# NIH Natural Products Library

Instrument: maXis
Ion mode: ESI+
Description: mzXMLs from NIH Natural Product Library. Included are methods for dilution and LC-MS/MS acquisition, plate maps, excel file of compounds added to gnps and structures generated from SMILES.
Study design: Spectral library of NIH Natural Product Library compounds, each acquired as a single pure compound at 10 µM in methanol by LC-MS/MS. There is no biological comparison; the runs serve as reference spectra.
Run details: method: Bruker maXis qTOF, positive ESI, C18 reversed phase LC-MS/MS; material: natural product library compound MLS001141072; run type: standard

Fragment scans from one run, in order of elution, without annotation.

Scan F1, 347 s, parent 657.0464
-----
229.0853 [100]
187.0381 [80]
230.0860 [16]
329.1373 [14]
188.0418 [14]
159.0446 [13]
175.0383 [12]
201.0874 [11]
187.0739 [10]
229.0400 [7]
101.0910 [4]
214.0674 [4]
222.0229 [4]
127.0284 [4]
176.0021 [4]
197.7933 [4]
211.0467 [4]
100.1307 [4]
-----

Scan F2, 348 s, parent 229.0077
-----
99.0084 [100]
187.0352 [15]
159.0518 [15]
147.0504 [14]
132.0482 [12]
107.0725 [11]
107.0869 [11]
119.0857 [11]
153.0674 [11]
131.0503 [10]
96.8737 [10]
101.0131 [10]
100.0126 [9]
171.0430 [9]
185.1135 [9]
139.0527 [9]
163.9332 [8]
128.0603 [8]
-----

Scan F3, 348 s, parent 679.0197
-----
351.1217 [100]
353.1195 [49]
219.1706 [40]
393.1647 [34]
418.0746 [31]
453.1994 [30]
187.0411 [29]
349.2795 [29]
550.0690 [29]
220.9273 [28]
343.1321 [28]
639.6958 [28]
481.7484 [27]
207.0213 [26]
419.4309 [26]
349.2014 [25]
251.1368 [25]
259.1239 [25]
-----

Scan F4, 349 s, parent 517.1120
-----
251.1217 [100]
289.1528 [31]
233.0918 [25]
195.0404 [20]
422.1784 [20]
156.1185 [20]
199.1113 [17]
187.0437 [17]
307.1667 [16]
249.1486 [15]
470.0124 [15]
353.1623 [14]
244.9691 [13]
326.1699 [13]
343.1319 [13]
255.9711 [13]
102.0881 [13]
177.0336 [12]
-----

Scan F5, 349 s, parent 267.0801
-----
98.9852 [100]
204.0849 [16]
95.0836 [15]
126.1038 [14]
250.1392 [13]
251.1380 [12]
167.0337 [11]
99.8801 [10]
152.9537 [10]
253.0309 [10]
136.0484 [10]
141.0287 [9]
99.0840 [2]
-----

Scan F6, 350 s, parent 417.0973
-----
233.1134 [100]
234.1189 [54]
163.0882 [42]
255.1025 [41]
143.0473 [40]
143.0818 [38]
162.0655 [38]
190.0609 [38]
353.1436 [38]
291.1310 [36]
186.1275 [35]
224.1248 [35]
132.9921 [34]
133.0610 [34]
177.0513 [34]
371.0488 [34]
173.0967 [33]
235.0562 [33]
-----

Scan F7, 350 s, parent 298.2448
-----
158.1873 [100]
161.0636 [75]
186.2282 [61]
112.0681 [55]
148.8151 [49]
258.0643 [42]
286.8733 [37]
187.8094 [36]
148.9681 [35]
278.1888 [21]
-----

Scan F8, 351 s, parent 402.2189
-----
283.2613 [100]
284.2647 [41]
206.1168 [14]
174.9632 [13]
285.2603 [12]
226.2659 [12]
151.0642 [11]
295.1502 [11]
236.0149 [11]
266.0930 [11]
167.1414 [10]
182.9072 [10]
141.1419 [10]
105.0696 [10]
221.0688 [10]
245.0932 [10]
151.9707 [9]
287.0008 [9]
-----

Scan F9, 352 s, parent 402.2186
-----
283.2603 [100]
284.2687 [32]
248.0783 [22]
97.0656 [21]
164.8390 [19]
136.9436 [17]
241.1956 [17]
270.1901 [16]
297.8685 [16]
132.0915 [16]
152.0838 [16]
296.2767 [15]
120.9826 [14]
285.2708 [14]
256.2959 [13]
204.0507 [12]
127.0890 [12]
241.0812 [11]
-----

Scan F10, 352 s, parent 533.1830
-----
162.9509 [100]
207.0784 [100]
192.9556 [82]
251.1170 [82]
115.0757 [73]
271.0971 [68]
430.1243 [66]
143.1758 [65]
267.1008 [60]
201.1159 [56]
401.1646 [52]
309.1930 [48]
438.9614 [48]
343.9433 [45]
343.2644 [44]
495.8196 [42]
174.8581 [40]
401.1924 [37]
-----

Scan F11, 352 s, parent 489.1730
-----
259.0979 [100]
325.9001 [100]
211.8195 [88]
238.9690 [81]
290.9157 [79]
419.1614 [72]
306.9049 [70]
401.1523 [70]
264.8514 [68]
112.9547 [61]
446.1841 [61]
365.1488 [58]
357.1503 [56]
367.1254 [56]
435.1874 [56]
129.0644 [54]
402.1658 [54]
262.9728 [49]
-----

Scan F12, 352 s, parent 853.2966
-----
664.6403 [100]
324.8267 [92]
654.7128 [85]
357.1022 [81]
787.5161 [79]
422.8900 [77]
357.1454 [75]
588.9249 [75]
528.2834 [73]
372.9795 [71]
429.1177 [71]
142.9354 [67]
668.5817 [67]
682.2631 [67]
465.9863 [65]
418.0945 [63]
843.7646 [60]
333.1731 [58]
-----

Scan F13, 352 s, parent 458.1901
-----
230.1349 [100]
287.2002 [59]
172.1343 [51]
342.2644 [45]
174.0738 [39]
261.7349 [39]
286.1966 [35]
231.1493 [32]
162.8137 [32]
343.2700 [30]
145.0562 [30]
260.9208 [29]
116.0695 [28]
301.0026 [28]
303.1542 [28]
456.3482 [28]
213.0582 [27]
346.2282 [27]
-----

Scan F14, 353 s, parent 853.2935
-----
763.9903 [100]
488.8817 [85]
371.1560 [78]
449.3008 [74]
251.0998 [68]
110.0524 [66]
297.9681 [65]
268.9647 [63]
443.3719 [63]
572.8269 [60]
410.8819 [58]
540.6703 [58]
509.1909 [55]
579.9419 [55]
243.9421 [54]
610.8511 [54]
629.8067 [54]
699.0532 [54]
-----

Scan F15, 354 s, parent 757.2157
-----
270.0692 [100]
158.9664 [91]
588.7753 [89]
354.9335 [87]
392.1704 [87]
662.0466 [80]
273.1196 [76]
391.8000 [76]
566.1063 [76]
703.1481 [76]
359.2135 [75]
634.8617 [75]
412.1658 [73]
557.1257 [71]
663.1635 [71]
518.7931 [69]
566.7268 [69]
287.1396 [67]
-----

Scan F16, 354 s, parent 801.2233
-----
417.3989 [100]
568.3010 [87]
470.1892 [84]
604.3099 [81]
642.1036 [81]
372.1613 [69]
309.1406 [68]
566.8026 [68]
562.1118 [64]
625.7673 [63]
641.0047 [63]
409.2013 [60]
763.4678 [58]
421.2055 [56]
624.5482 [55]
419.2144 [52]
350.1688 [50]
411.1442 [50]
-----

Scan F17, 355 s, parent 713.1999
-----
419.9845 [100]
708.4719 [77]
701.9233 [75]
254.2636 [68]
228.1320 [66]
560.5173 [66]
220.8263 [65]
257.1056 [63]
329.8280 [63]
350.0566 [62]
703.2158 [62]
601.3103 [60]
391.1694 [59]
419.2303 [59]
229.1040 [57]
503.1408 [57]
362.8435 [56]
395.7926 [56]
-----

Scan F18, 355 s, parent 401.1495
-----
283.2613 [100]
284.2611 [75]
199.1082 [36]
170.0125 [32]
375.1541 [28]
398.3785 [26]
133.0608 [26]
363.2493 [26]
183.1092 [19]
199.8222 [16]
191.0002 [12]
258.9695 [8]
-----

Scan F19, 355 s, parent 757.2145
-----
357.1564 [100]
369.1758 [90]
255.0990 [85]
385.9045 [80]
142.0941 [75]
753.6328 [74]
620.1928 [70]
520.8436 [64]
371.1512 [62]
393.1401 [62]
506.1185 [62]
184.9398 [61]
471.0176 [61]
669.7755 [61]
227.9577 [59]
377.2232 [59]
404.2596 [59]
731.3165 [59]
-----

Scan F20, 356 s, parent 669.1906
-----
199.0889 [100]
287.1457 [91]
414.4441 [63]
200.0899 [57]
599.3510 [55]
235.9359 [50]
400.2166 [50]
469.9435 [50]
598.9028 [50]
202.0941 [48]
259.0981 [48]
550.0641 [48]
419.1821 [47]
424.1732 [47]
112.0513 [46]
216.0993 [46]
579.1612 [46]
315.1706 [45]
-----

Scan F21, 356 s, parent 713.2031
-----
371.1664 [100]
568.5670 [92]
164.9209 [78]
199.0973 [76]
341.8317 [75]
193.0526 [70]
200.1068 [68]
463.2581 [68]
407.1989 [67]
331.1602 [65]
465.1836 [62]
242.9108 [60]
523.3047 [59]
369.1458 [57]
408.1978 [57]
256.9274 [56]
232.9585 [52]
518.0773 [52]
-----

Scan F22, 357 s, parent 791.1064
-----
407.1817 [100]
408.1788 [41]
409.1904 [21]
371.1572 [17]
197.9980 [8]
157.8092 [7]
327.7426 [7]
410.1788 [7]
596.8052 [7]
432.1496 [7]
565.1315 [7]
611.1761 [7]
270.9925 [6]
221.1729 [6]
257.1890 [6]
325.8537 [6]
372.1768 [6]
462.2862 [6]
-----

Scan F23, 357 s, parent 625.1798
-----
375.1855 [100]
407.1879 [89]
171.0628 [77]
414.2254 [74]
347.1772 [73]
214.1201 [68]
572.9511 [66]
156.9503 [65]
623.2559 [63]
338.1508 [61]
199.0945 [60]
570.4574 [60]
215.0831 [59]
315.1149 [59]
366.7559 [57]
383.2511 [54]
184.1101 [52]
299.8781 [52]
-----

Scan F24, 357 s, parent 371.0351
-----
283.2597 [100]
165.0768 [63]
327.1916 [54]
310.3037 [52]
152.9467 [51]
182.1225 [46]
229.9336 [46]
369.1301 [45]
144.1015 [43]
355.0162 [41]
153.0919 [40]
270.2689 [40]
299.0619 [40]
343.1725 [37]
131.1144 [34]
242.9919 [33]
369.1917 [25]
313.1959 [20]
-----

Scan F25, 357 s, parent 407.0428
-----
277.1082 [100]
132.0873 [87]
113.9259 [85]
194.0304 [85]
339.2284 [85]
133.0613 [83]
351.9373 [81]
405.1701 [81]
296.1474 [79]
273.0940 [72]
156.0891 [68]
199.0332 [68]
297.1552 [66]
119.0859 [64]
181.1224 [62]
250.1461 [60]
134.0734 [59]
286.9178 [59]
-----

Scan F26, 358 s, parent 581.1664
-----
171.0627 [100]
155.0663 [88]
233.0957 [66]
157.1477 [65]
257.1385 [65]
113.0545 [59]
127.0333 [59]
485.7241 [59]
256.0418 [58]
493.2628 [58]
315.1635 [57]
218.9383 [53]
228.1299 [52]
137.0185 [51]
250.1807 [51]
441.1003 [51]
499.4707 [51]
303.1378 [50]
-----

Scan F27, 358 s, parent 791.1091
-----
407.1823 [100]
226.9410 [32]
513.1567 [26]
271.3241 [25]
386.9037 [24]
249.9572 [22]
456.1370 [21]
470.9935 [21]
340.8653 [20]
371.1877 [20]
409.3715 [20]
413.1292 [20]
135.0014 [19]
128.9540 [18]
407.3364 [18]
133.0636 [17]
288.9226 [17]
408.2246 [17]
-----

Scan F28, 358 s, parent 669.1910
-----
407.1730 [100]
156.9706 [57]
666.7476 [57]
331.1862 [55]
250.1681 [54]
269.1613 [54]
284.2707 [53]
583.7986 [53]
336.9229 [51]
226.9410 [49]
662.0074 [48]
259.1211 [47]
203.0943 [45]
371.1572 [45]
529.1683 [45]
258.9129 [43]
373.1190 [42]
332.1939 [41]
-----

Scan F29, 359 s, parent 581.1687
-----
371.1566 [100]
271.1500 [80]
156.0764 [70]
385.4287 [63]
287.1383 [58]
142.0684 [56]
240.9797 [55]
232.0847 [54]
401.1613 [54]
171.0581 [53]
199.0161 [53]
230.1210 [53]
519.3425 [53]
352.3253 [51]
215.0840 [49]
214.1145 [48]
305.1785 [48]
243.1193 [45]
-----

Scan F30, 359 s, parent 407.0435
-----
133.0605 [100]
139.0270 [49]
152.0645 [42]
190.1328 [38]
208.0910 [36]
203.0515 [31]
148.1071 [29]
267.1078 [29]
287.1400 [29]
145.0972 [28]
286.1022 [28]
236.9859 [27]
298.8729 [24]
172.9163 [23]
271.3401 [21]
364.1841 [17]
333.0611 [14]
332.8010 [11]
-----

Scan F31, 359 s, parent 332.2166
-----
240.2662 [100]
187.0402 [39]
317.2032 [38]
119.0835 [30]
128.9878 [28]
160.0500 [27]
194.1522 [24]
264.0977 [24]
177.0179 [21]
214.2368 [21]
160.1104 [20]
236.1257 [20]
215.1438 [19]
135.1193 [18]
145.1716 [15]
330.3569 [15]
306.0448 [15]
217.8879 [12]
-----

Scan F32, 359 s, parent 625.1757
-----
621.4197 [100]
199.0981 [80]
128.9539 [77]
215.0796 [67]
361.8822 [66]
309.0991 [64]
357.1799 [59]
389.1262 [59]
497.0888 [59]
515.2593 [59]
111.0445 [51]
371.1589 [50]
623.4299 [50]
295.1854 [49]
135.0036 [47]
197.7630 [47]
381.2513 [47]
374.1458 [46]
-----

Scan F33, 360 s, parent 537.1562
-----
534.3575 [100]
393.9933 [84]
303.1355 [83]
293.0004 [76]
265.9959 [68]
258.8737 [65]
319.7137 [65]
352.9563 [62]
417.8299 [62]
498.1978 [62]
400.1804 [60]
271.1397 [59]
272.1467 [59]
260.7665 [56]
254.0227 [52]
200.0980 [51]
287.1459 [51]
240.9916 [49]
-----

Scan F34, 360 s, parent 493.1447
-----
421.2094 [100]
166.9796 [73]
227.0512 [71]
447.2063 [71]
490.3264 [69]
221.0217 [67]
179.0971 [61]
491.2035 [61]
213.0524 [60]
403.4599 [60]
491.3314 [60]
243.1109 [57]
142.0729 [56]
475.7989 [56]
200.1094 [55]
95.0835 [53]
171.0653 [53]
200.1601 [53]
-----

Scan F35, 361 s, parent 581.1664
-----
475.2260 [100]
536.1580 [98]
301.1752 [86]
134.1467 [84]
227.0632 [80]
207.0583 [79]
297.1097 [77]
140.9554 [75]
405.1568 [73]
156.1333 [71]
199.0887 [71]
175.1424 [68]
309.2280 [66]
355.1396 [64]
119.0855 [62]
305.0875 [62]
357.1333 [61]
391.1658 [61]
-----

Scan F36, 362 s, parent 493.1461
-----
437.1864 [100]
246.7944 [88]
185.2350 [82]
419.1696 [81]
385.1620 [72]
289.9352 [71]
239.0026 [69]
357.1389 [69]
280.1937 [68]
287.1392 [65]
302.0287 [65]
405.1505 [65]
155.0656 [63]
156.0710 [63]
381.1337 [63]
421.2131 [63]
383.1542 [60]
387.1445 [60]
-----

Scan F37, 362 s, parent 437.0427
-----
371.1429 [100]
393.1204 [48]
358.1501 [43]
248.1314 [39]
357.1564 [37]
425.1929 [32]
153.0474 [30]
231.1087 [30]
250.0475 [29]
372.1640 [29]
405.1570 [29]
242.9946 [28]
433.1797 [28]
357.1263 [26]
317.0641 [25]
417.2398 [24]
368.9502 [23]
336.9764 [21]
-----

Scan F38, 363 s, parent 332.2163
-----
233.0855 [100]
176.1049 [90]
240.2711 [90]
137.0575 [87]
176.8955 [87]
240.0065 [83]
119.0853 [81]
102.0477 [75]
132.8702 [73]
165.8470 [69]
169.9501 [65]
242.9633 [46]
-----

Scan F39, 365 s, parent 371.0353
-----
142.1559 [100]
143.1614 [46]
202.1771 [35]
100.1131 [27]
96.0897 [22]
126.8850 [19]
209.9352 [18]
176.0314 [17]
326.3389 [17]
266.8474 [16]
324.3251 [16]
368.4311 [16]
97.0971 [15]
102.9870 [15]
142.0469 [15]
352.1681 [15]
120.9543 [15]
147.1131 [13]
-----

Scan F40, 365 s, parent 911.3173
-----
371.1560 [100]
226.9495 [88]
840.2596 [84]
142.9403 [81]
329.2452 [81]
415.0927 [81]
426.1382 [77]
867.8759 [75]
571.1660 [74]
572.0463 [74]
221.0249 [70]
323.1181 [70]
491.1201 [70]
473.1331 [67]
715.2650 [67]
876.1865 [63]
230.9004 [61]
599.1074 [61]
-----

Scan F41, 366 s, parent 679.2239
-----
357.1434 [100]
605.4082 [78]
240.1151 [74]
129.9887 [68]
220.9331 [68]
387.0007 [68]
259.0949 [65]
156.9328 [59]
578.2753 [57]
470.3621 [51]
419.1821 [50]
677.4683 [50]
661.7345 [49]
365.1269 [47]
368.9432 [47]
232.9433 [45]
506.9211 [45]
575.1208 [43]
-----

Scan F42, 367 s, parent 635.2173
-----
366.1424 [100]
299.0997 [91]
397.1208 [91]
285.2239 [89]
449.1364 [87]
461.8070 [87]
555.2155 [82]
196.1734 [80]
349.2533 [77]
386.8011 [77]
387.0712 [77]
165.0103 [75]
487.7868 [75]
520.7763 [75]
132.9875 [71]
238.1330 [66]
416.1923 [66]
431.9965 [66]
-----

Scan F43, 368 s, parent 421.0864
-----
419.1800 [100]
149.0240 [54]
221.0485 [46]
339.1910 [43]
321.1317 [38]
222.9643 [37]
122.0050 [35]
167.0466 [34]
391.2095 [28]
291.1570 [26]
415.9568 [26]
285.1096 [25]
365.1377 [24]
413.0676 [22]
329.3589 [18]
416.0218 [17]
326.3497 [15]
419.4021 [15]
-----

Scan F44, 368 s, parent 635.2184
-----
415.2184 [100]
365.1277 [98]
550.1714 [84]
504.2941 [82]
207.1673 [81]
551.1055 [79]
293.1335 [68]
312.9036 [68]
373.4296 [68]
403.1885 [68]
420.1769 [65]
580.9299 [65]
633.3835 [63]
387.2161 [61]
626.1113 [61]
419.1658 [60]
217.0717 [58]
433.1266 [58]
-----

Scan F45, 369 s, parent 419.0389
-----
288.1220 [100]
331.7870 [88]
374.3109 [78]
281.2412 [76]
340.9638 [74]
226.1406 [69]
283.2509 [67]
221.0515 [62]
321.1463 [57]
341.1440 [53]
401.1649 [52]
135.1191 [50]
415.2914 [50]
393.7923 [48]
151.9563 [29]
285.1049 [26]
307.2034 [9]
-----

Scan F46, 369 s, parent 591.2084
-----
371.9695 [100]
368.8209 [93]
347.9081 [75]
374.1030 [75]
192.1769 [70]
250.1802 [70]
401.1768 [70]
477.0027 [70]
363.2196 [68]
365.1225 [68]
366.1272 [68]
291.1842 [64]
250.1424 [61]
396.0151 [61]
530.9818 [61]
243.1129 [54]
587.5448 [52]
353.8209 [50]
-----

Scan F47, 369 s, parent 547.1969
-----
357.1467 [100]
321.1035 [59]
404.3083 [55]
419.1661 [48]
472.8301 [48]
461.1871 [47]
353.9669 [40]
339.1104 [38]
471.4246 [37]
305.9819 [33]
481.2678 [33]
540.9714 [33]
440.2888 [30]
228.0632 [29]
545.4525 [26]
301.9220 [18]
397.0693 [18]
358.1620 [16]
-----

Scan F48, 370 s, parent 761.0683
-----
419.1828 [100]
421.2016 [32]
420.1836 [30]
384.8503 [24]
365.1304 [23]
112.9527 [22]
375.1663 [22]
178.0547 [21]
363.2651 [21]
545.1278 [21]
372.1768 [20]
377.3321 [19]
162.9942 [19]
223.0208 [19]
371.1754 [19]
587.0239 [19]
387.1457 [18]
421.2670 [18]
-----

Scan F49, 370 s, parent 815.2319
-----
144.9102 [100]
172.0796 [94]
655.0548 [94]
478.0684 [90]
323.0932 [89]
729.4033 [84]
232.8675 [79]
364.8602 [76]
470.1248 [74]
187.1092 [73]
678.1727 [71]
743.3809 [71]
215.0940 [69]
724.9806 [66]
806.8648 [66]
199.0918 [65]
158.9615 [63]
390.8869 [63]
-----

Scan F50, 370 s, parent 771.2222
-----
169.0876 [100]
685.3605 [83]
496.9110 [81]
479.2223 [80]
485.7758 [80]
752.0997 [78]
371.1655 [76]
212.0023 [72]
347.2070 [72]
544.1241 [70]
357.1534 [69]
214.1173 [67]
369.0809 [67]
486.1882 [67]
558.2730 [67]
213.0091 [65]
230.1027 [65]
337.2146 [61]
-----

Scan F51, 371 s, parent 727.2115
-----
394.3321 [100]
271.1498 [85]
171.0655 [60]
514.8028 [60]
389.8841 [58]
371.8967 [56]
244.8353 [54]
330.9068 [54]
148.1339 [52]
175.0268 [52]
365.1346 [52]
317.2172 [51]
371.1518 [50]
411.8026 [50]
414.8374 [50]
371.1908 [49]
393.3936 [49]
372.1714 [45]
-----

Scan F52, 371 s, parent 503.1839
-----
115.0587 [100]
146.1028 [91]
415.1901 [89]
228.0603 [88]
447.0343 [86]
453.8605 [84]
203.1024 [82]
308.2666 [81]
185.1703 [79]
168.0359 [75]
460.1596 [75]
236.9858 [74]
174.0513 [70]
189.0992 [70]
443.4603 [68]
460.1914 [67]
485.4863 [65]
220.1086 [63]
-----

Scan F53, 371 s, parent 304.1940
-----
212.2307 [100]
113.0310 [43]
302.1158 [43]
218.1346 [38]
133.0588 [35]
213.2386 [32]
162.9002 [28]
285.1601 [28]
250.1047 [27]
176.7928 [18]
176.0552 [14]
-----

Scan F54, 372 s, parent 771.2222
-----
371.1594 [100]
437.2216 [100]
564.0972 [85]
259.9581 [82]
439.1673 [82]
259.1212 [79]
273.1259 [79]
318.1580 [79]
171.0633 [72]
191.0066 [70]
268.9819 [69]
365.2642 [67]
367.2182 [67]
243.1260 [66]
245.0477 [64]
411.7995 [64]
505.0556 [64]
592.3274 [64]
-----

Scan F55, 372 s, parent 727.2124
-----
641.3170 [100]
724.4786 [71]
641.3620 [70]
202.9838 [69]
141.1615 [67]
273.1336 [66]
473.4499 [64]
257.1227 [63]
140.0829 [61]
258.1322 [61]
258.8490 [59]
190.2014 [57]
281.7896 [57]
157.0804 [54]
290.0483 [54]
593.0203 [54]
723.4664 [54]
371.1495 [53]
-----

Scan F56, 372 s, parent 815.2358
-----
371.1664 [100]
288.9409 [87]
246.1144 [81]
533.7937 [70]
551.1351 [60]
810.8177 [60]
171.0633 [58]
598.0814 [58]
764.0753 [58]
729.3940 [54]
431.0178 [52]
155.0677 [51]
263.1319 [51]
372.8885 [49]
507.2900 [49]
755.3089 [46]
265.9417 [45]
366.2005 [45]
-----

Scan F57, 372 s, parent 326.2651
-----
186.2207 [100]
95.0781 [36]
157.0205 [34]
218.9944 [34]
242.9305 [29]
219.9910 [27]
118.9296 [24]
169.1191 [21]
175.8735 [21]
184.1997 [21]
187.2336 [21]
251.1167 [20]
106.9410 [19]
-----

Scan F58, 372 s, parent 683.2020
-----
371.1552 [100]
176.1296 [57]
331.1791 [53]
432.4114 [53]
186.1199 [52]
244.1325 [52]
251.1198 [52]
414.8343 [52]
195.9760 [51]
436.8388 [50]
387.1310 [49]
257.1418 [47]
315.1652 [47]
383.1391 [47]
419.2274 [47]
456.3242 [47]
537.2943 [47]
216.0940 [46]
-----

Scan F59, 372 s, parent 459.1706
-----
371.1675 [100]
348.1430 [43]
183.0616 [41]
365.1387 [36]
319.1671 [34]
127.0693 [33]
354.1626 [33]
319.1102 [32]
219.1063 [31]
243.1011 [30]
400.2336 [29]
413.1132 [29]
319.0000 [28]
145.9017 [27]
187.0443 [27]
333.1307 [27]
373.1653 [25]
372.1581 [24]
-----

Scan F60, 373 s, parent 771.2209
-----
371.1649 [100]
246.1044 [57]
374.1878 [56]
504.8889 [56]
226.9466 [52]
232.0860 [51]
430.8929 [50]
221.0397 [46]
332.8357 [46]
630.3918 [46]
493.8328 [44]
490.0050 [43]
721.3785 [43]
685.3607 [42]
545.7595 [41]
260.1276 [40]
769.3421 [40]
533.1351 [39]
-----

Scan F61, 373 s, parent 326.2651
-----
155.1230 [100]
185.2110 [93]
215.1699 [87]
186.2141 [84]
183.1904 [77]
177.0311 [73]
158.1870 [68]
147.9642 [57]
225.0287 [57]
276.0419 [55]
245.8984 [54]
259.2937 [54]
263.9002 [52]
242.1891 [48]
199.0497 [45]
119.0835 [29]
225.8295 [25]
211.8864 [21]
-----

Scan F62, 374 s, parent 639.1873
-----
553.3007 [100]
171.0588 [98]
637.4224 [91]
262.1120 [82]
113.0543 [78]
555.2861 [78]
400.1849 [74]
243.1130 [72]
331.1784 [69]
183.0962 [68]
361.1725 [66]
111.0318 [65]
195.1740 [65]
218.0759 [65]
199.0932 [63]
200.0956 [63]
278.1125 [63]
303.1407 [63]
-----

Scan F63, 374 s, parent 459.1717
-----
223.0416 [100]
270.7665 [83]
173.0784 [82]
139.9789 [78]
220.1381 [75]
339.1985 [75]
379.1515 [75]
278.9064 [70]
377.0810 [68]
406.1595 [67]
371.1793 [65]
337.2110 [58]
151.0682 [57]
373.1683 [53]
288.1186 [52]
297.2336 [52]
371.1487 [43]
438.9494 [42]
-----

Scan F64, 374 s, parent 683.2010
-----
597.3215 [100]
155.0636 [42]
331.1694 [37]
287.1405 [30]
243.1196 [27]
598.3224 [27]
271.1479 [23]
419.2263 [21]
186.0878 [21]
184.1061 [20]
557.2861 [19]
111.0410 [17]
215.0868 [17]
371.1559 [17]
200.1012 [16]
205.9856 [15]
435.2209 [15]
155.0880 [15]
-----

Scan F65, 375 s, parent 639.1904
-----
553.2985 [100]
301.1338 [53]
554.2961 [53]
365.1791 [52]
366.3325 [43]
361.1831 [42]
287.1446 [40]
243.1326 [38]
372.2455 [38]
127.0321 [36]
519.8541 [34]
546.7822 [34]
186.0758 [33]
230.1084 [33]
365.1373 [32]
214.1134 [32]
141.0475 [31]
146.0864 [31]
-----

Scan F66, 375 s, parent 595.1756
-----
371.1626 [100]
183.1040 [54]
469.2395 [49]
372.1611 [48]
127.0379 [43]
560.6024 [43]
246.0697 [41]
251.1189 [40]
288.9056 [40]
123.1154 [39]
247.1105 [38]
335.1162 [38]
509.2506 [38]
566.1012 [38]
540.3183 [37]
210.1831 [36]
317.1033 [35]
493.0048 [34]
-----

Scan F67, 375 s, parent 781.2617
-----
371.1880 [100]
312.2979 [91]
286.9843 [83]
779.1656 [83]
134.9941 [81]
317.0501 [81]
270.9233 [79]
387.1452 [77]
759.8201 [77]
184.8939 [75]
480.8176 [75]
482.8055 [75]
242.9141 [74]
360.2590 [74]
597.0574 [74]
261.8185 [72]
240.9637 [68]
371.1561 [68]
-----

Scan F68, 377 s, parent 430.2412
-----
311.2927 [100]
312.2937 [38]
299.2198 [18]
107.0847 [17]
228.8180 [16]
165.0817 [16]
227.0631 [16]
105.0656 [15]
151.0913 [15]
313.2906 [15]
324.3250 [15]
146.8523 [14]
169.0408 [14]
251.1756 [14]
311.2436 [14]
326.3169 [14]
313.3223 [13]
371.1437 [13]
-----

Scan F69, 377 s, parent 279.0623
-----
149.0213 [100]
121.0268 [14]
150.0262 [11]
108.0424 [6]
146.1872 [5]
127.0058 [4]
122.0487 [4]
148.9750 [4]
151.0222 [4]
118.1164 [3]
152.9488 [3]
225.1565 [3]
130.9296 [3]
206.8948 [3]
-----

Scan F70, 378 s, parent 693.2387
-----
371.1664 [100]
146.0910 [77]
230.1595 [74]
301.1241 [74]
372.1683 [74]
490.1226 [74]
556.5657 [74]
679.2241 [74]
351.1409 [70]
107.9679 [68]
669.9399 [68]
534.0256 [67]
216.9158 [65]
413.2406 [65]
655.7613 [61]
311.7104 [59]
419.1903 [58]
587.1382 [58]
-----

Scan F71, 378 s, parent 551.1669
-----
465.2422 [100]
466.2582 [60]
507.2794 [34]
301.1471 [33]
199.0903 [32]
207.1038 [32]
548.7286 [32]
425.2127 [32]
303.1299 [31]
419.1607 [31]
142.0608 [30]
259.1091 [30]
260.0724 [30]
279.1118 [30]
215.0914 [29]
127.0386 [28]
139.0077 [28]
184.1070 [28]
-----

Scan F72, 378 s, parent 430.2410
-----
311.2927 [100]
175.9095 [20]
369.1794 [19]
201.1127 [17]
239.0701 [16]
385.2829 [15]
312.2946 [15]
325.3441 [13]
264.8639 [11]
158.9686 [11]
252.2237 [11]
117.0740 [10]
324.3170 [10]
314.3374 [7]
357.0358 [7]
340.0118 [5]
-----

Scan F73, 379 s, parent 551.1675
-----
465.2461 [100]
466.2456 [57]
287.1400 [41]
199.0932 [40]
156.0729 [36]
171.0626 [31]
155.0648 [29]
215.0916 [29]
127.0372 [27]
186.0866 [25]
479.2621 [25]
218.0751 [22]
271.1460 [21]
259.1129 [16]
244.1236 [16]
173.0706 [13]
304.1317 [13]
177.0894 [13]
-----

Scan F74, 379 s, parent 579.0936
-----
301.1385 [100]
302.1416 [40]
488.1960 [25]
371.1526 [24]
303.1407 [22]
213.2241 [22]
576.4227 [22]
221.0546 [21]
245.0658 [20]
246.0795 [20]
342.7709 [20]
391.1467 [19]
577.1562 [19]
576.3580 [19]
440.7569 [18]
97.0148 [18]
448.8710 [16]
245.0876 [14]
-----
